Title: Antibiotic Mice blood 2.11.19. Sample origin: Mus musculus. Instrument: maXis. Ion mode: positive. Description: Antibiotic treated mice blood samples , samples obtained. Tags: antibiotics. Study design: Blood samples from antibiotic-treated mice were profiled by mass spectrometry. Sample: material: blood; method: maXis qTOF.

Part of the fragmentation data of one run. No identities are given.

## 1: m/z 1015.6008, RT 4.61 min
337.258 195
462.269 958
463.267 183
480.286 643
481.284 137
482.294 139
498.244 141
498.297 999
499.293 183
516.312 307

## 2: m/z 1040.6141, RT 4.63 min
462.272 176
480.280 281
498.294 410
499.297 124
516.307 597
517.306 270
533.332 305
1031.602 999
1032.599 534
1033.611 198

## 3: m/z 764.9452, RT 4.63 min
462.269 999
463.272 305
464.268 131
480.285 888
481.280 196
498.296 581
499.295 181
500.295 77
516.307 283
517.303 95

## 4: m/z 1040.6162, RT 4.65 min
462.277 210
480.286 324
498.293 437
516.305 629
517.320 117
533.330 270
1031.607 999
1032.603 602
1033.593 258
1034.617 110

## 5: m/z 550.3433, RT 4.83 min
104.109 188
143.090 61
184.075 999
187.153 75
211.147 70
381.322 104
397.303 63
399.330 68
462.283 73
498.270 75

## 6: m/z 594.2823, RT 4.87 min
104.110 86
125.101 61
184.072 505
185.138 56
542.296 54
554.290 61
559.276 60
576.268 288
577.239 98
594.281 999

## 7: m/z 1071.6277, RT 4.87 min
462.271 269
480.279 93
502.300 212
520.308 999
521.314 346
522.323 250
538.309 181
539.322 114
556.342 375
557.335 220

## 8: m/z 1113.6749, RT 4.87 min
502.304 175
520.314 999
521.319 293
522.329 185
538.320 122
556.337 395
557.340 93
558.320 70
558.354 66
578.315 87

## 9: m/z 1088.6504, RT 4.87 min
476.285 99
498.300 109
502.307 147
520.313 999
521.312 289
522.325 172
556.333 457
557.337 159
578.317 299
596.283 96

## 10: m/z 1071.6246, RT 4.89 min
462.275 126
498.289 179
502.315 178
503.314 97
520.318 999
521.316 286
522.323 275
523.333 133
538.281 95
556.340 241

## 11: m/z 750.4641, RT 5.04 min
464.288 999
465.291 313
466.294 86
482.296 281
483.292 150
484.294 47

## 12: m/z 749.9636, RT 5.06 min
208.058 66
462.268 58
464.287 999
465.247 65
465.287 299
466.281 112
482.294 220
483.308 148
484.311 76
500.299 66
